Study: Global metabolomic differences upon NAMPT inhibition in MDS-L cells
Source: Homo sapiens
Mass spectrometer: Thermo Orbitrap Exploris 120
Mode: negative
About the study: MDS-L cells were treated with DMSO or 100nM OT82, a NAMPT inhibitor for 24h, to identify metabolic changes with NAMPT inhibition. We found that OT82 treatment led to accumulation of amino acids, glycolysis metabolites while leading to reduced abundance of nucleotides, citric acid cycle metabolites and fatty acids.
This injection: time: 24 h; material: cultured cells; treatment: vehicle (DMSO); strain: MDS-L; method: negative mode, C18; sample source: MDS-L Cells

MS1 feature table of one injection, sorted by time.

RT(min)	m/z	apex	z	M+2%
3.83	369.301	4.8e4	-	-
3.83	452.338	4.0e4	-	-
3.83	884.773	3.5e4	-	-
3.83	933.761	3.1e4	-	-
3.84	340.796	1.4e5	1	36
3.84	271.228	1.3e5	1	-
3.84	337.797	8.7e4	-	-
3.84	334.798	7.3e4	-	-
3.84	585.365	3.9e4	-	-
3.84	156.001	3.5e4	-	-
3.84	136.991	3.4e4	-	-
3.84	269.212	1.6e5	1	-
3.84	338.795	8.7e4	-	-
3.84	383.317	4.3e4	-	-
3.84	185.046	3.0e4	-	-
3.85	185.155	9.1e4	-	-
3.85	165.019	9.1e4	-	-
3.85	299.259	4.5e4	-	-
3.86	143.916	3.3e4	-	-
3.86	253.217	2.9e4	-	-
3.86	299.044	6.1e4	-	-
3.86	378.241	3.6e4	-	-
3.87	282.958	1.2e5	-	-
3.87	244.095	5.3e4	-	-
3.87	364.961	5.0e4	-	-
3.87	931.821	4.0e4	-	-
3.87	380.935	2.9e4	-	-
3.87	140.012	2.8e4	-	-
3.87	411.348	4.1e4	-	-
3.87	199.170	1.3e5	1	-
3.87	132.900	6.8e4	-	-
3.87	137.892	5.1e4	-	-
3.88	178.973	1.9e5	-	-
3.88	297.244	6.6e4	-	-
3.88	401.302	3.6e4	-	-
3.88	227.202	7.6e4	1	-
3.88	342.895	3.4e4	-	-
3.89	106.041	7.0e4	-	-
3.89	78.959	3.6e5	-	-
3.89	216.928	1.6e5	-	-
3.89	260.976	9.2e4	-	-
3.89	339.003	6.8e4	-	-
3.89	318.891	3.7e4	-	-
3.90	273.883	9.5e4	-	-
3.90	176.895	6.5e4	-	-
3.90	213.186	4.8e4	-	-
3.90	436.813	4.2e4	-	-
3.90	118.952	3.7e4	-	-
3.90	177.903	3.6e4	-	-
3.90	300.098	2.9e4	-	-
3.90	440.872	2.7e4	-	-
3.90	456.846	4.2e4	-	-
3.90	238.901	2.9e4	-	-
3.91	135.895	1.6e5	-	-
3.91	298.932	8.5e4	-	-
3.91	198.918	7.1e4	-	-
3.91	260.892	4.5e4	-	-
3.91	336.878	3.0e4	-	-
3.91	96.960	2.3e5	-	-
3.91	192.911	2.2e5	-	-
3.91	174.947	1.7e5	-	-
3.91	320.914	3.5e4	-	-
3.91	173.009	3.3e4	-	-
3.92	340.872	2.8e4	-	-
3.92	176.936	9.5e4	-	-
3.92	356.846	4.4e4	-	-
3.93	336.887	9.0e4	-	-
3.93	258.913	3.7e4	-	-
3.93	96.960	2.2e5	-	-
3.93	191.020	4.1e4	-	-
3.93	350.860	3.5e4	-	-
3.94	314.905	7.7e4	-	-
3.94	358.869	4.5e4	-	-
3.94	222.125	3.3e4	-	-
3.94	216.919	4.5e4	-	-
3.95	217.854	2.8e5	-	-
3.96	274.887	4.0e4	-	-
3.96	82.954	3.5e4	-	-
3.96	97.041	4.3e4	-	-
3.96	79.030	3.5e4	-	-
3.96	434.864	3.2e4	-	-
3.96	274.872	6.6e4	-	-
3.97	161.100	6.8e4	-	-
3.97	200.955	4.8e4	-	-
3.97	136.962	3.7e4	-	-
3.98	96.960	2.3e5	-	-
3.98	236.887	1.1e5	-	-
3.98	154.928	6.0e4	-	-
3.99	316.854	9.6e4	-	-
3.99	292.837	7.9e4	1	-
3.99	197.895	7.4e4	-	-
4.00	338.836	4.5e4	-	-
4.00	218.852	6.7e4	-	-
4.00	318.802	5.7e4	1	-
4.00	316.779	3.5e4	-	-
4.00	95.980	2.8e4	-	-
4.01	78.959	2.7e5	-	-
4.02	296.820	9.5e4	-	-
4.02	372.808	3.1e4	-	-
4.03	214.859	1.2e5	-	-
